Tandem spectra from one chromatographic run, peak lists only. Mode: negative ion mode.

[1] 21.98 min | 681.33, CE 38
intense (>40%) at m/z 635.11.
faint (<10%) at m/z 634.45; 613.20; 650.55; 567.34; 383.39; 651.62; 337.28; 660.98; 626.94; 421.35; 397.32; 663.03; 640.82; 637.16; 612.57; 365.43; 556.97; 284.23; 632.54; 636.28; 601.15.

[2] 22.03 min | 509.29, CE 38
intense (>40%) at m/z 347.15.
moderate (10-40%) at m/z 178.96; 161.02.
faint (<10%) at m/z 488.86; 469.00; 464.93; 323.08; 404.96; 448.95.

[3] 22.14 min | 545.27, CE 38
intense (>40%) at m/z 509.21.
faint (<10%) at m/z 524.91; 501.13; 504.95; 502.07; 526.96.

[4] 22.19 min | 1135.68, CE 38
intense (>40%) at m/z 567.32.
faint (<10%) at m/z 405.20; 1114.96.

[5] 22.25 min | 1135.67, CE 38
intense (>40%) at m/z 567.25.
faint (<10%) at m/z 405.20; 1115.07; 866.21.

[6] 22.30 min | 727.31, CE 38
intense (>40%) at m/z 681.98; 683.04; 706.78; 708.02; 680.62.
moderate (10-40%) at m/z 687.90; 633.21; 691.39; 709.24; 686.75; 667.03; 535.25; 683.88; 689.40; 712.31; 485.28; 648.27; 673.55; 637.20; 626.53; 668.87.
faint (<10%) at m/z 711.40.

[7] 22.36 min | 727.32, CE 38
intense (>40%) at m/z 682.11; 683.04; 681.39; 707.06; 633.30; 666.88.
moderate (10-40%) at m/z 281.21; 686.86; 622.50; 683.99; 688.11; 667.99; 620.89; 708.05; 607.06; 673.66; 463.36; 566.92; 676.47; 567.58; 709.43; 646.91.

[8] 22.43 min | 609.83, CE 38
intense (>40%) at m/z 563.47; 569.90; 588.99; 591.18; 573.18; 565.78; 589.98; 549.31.
moderate (10-40%) at m/z 567.24; 584.43; 550.18; 568.98; 593.39; 460.63; 592.10; 548.29; 581.20; 486.93; 574.15; 547.19; 449.03; 485.82.

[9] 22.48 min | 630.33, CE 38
intense (>40%) at m/z 612.16; 585.95; 610.50; 570.10; 594.31.
moderate (10-40%) at m/z 586.82; 569.17; 567.40; 611.13; 570.89; 545.13; 356.73; 550.78; 261.41; 485.93; 609.55; 601.41; 584.38; 444.10; 523.14; 467.17; 419.21.

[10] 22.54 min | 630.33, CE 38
intense (>40%) at m/z 611.10; 586.41; 612.13.
moderate (10-40%) at m/z 584.17; 609.65; 594.53; 601.20; 531.28; 613.18; 483.19; 566.93; 493.97; 621.20; 530.10; 550.07; 550.83; 558.09; 570.02; 511.41; 614.32; 287.11; 488.00.

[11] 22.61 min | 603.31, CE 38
intense (>40%) at m/z 567.25.

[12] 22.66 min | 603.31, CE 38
intense (>40%) at m/z 567.25.
faint (<10%) at m/z 405.25.

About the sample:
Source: Homo sapiens
Instrument: Thermo LTQ XL
Study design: Lipidomics of phospholipids co-purified with the human LAT1-4F2hc amino acid transporter complex expressed in HEK cells. Untreated complex is compared with a progressively delipidated complex to tell which lipids bind most tightly.
Material: LAT1-4F2hc complex purified from HEK cells
Genotype: wild type
Method: reversed phase C18, LC-MS/MS, Thermo LTQ XL
Treatment: delipidation
Sample: chromatography: Reversed phase; Thermo Acclaim PepMap 100 C18 (150 x 0.007 mm, 3um, 100A)
Title: LAT1-4F2hc Lipidomics
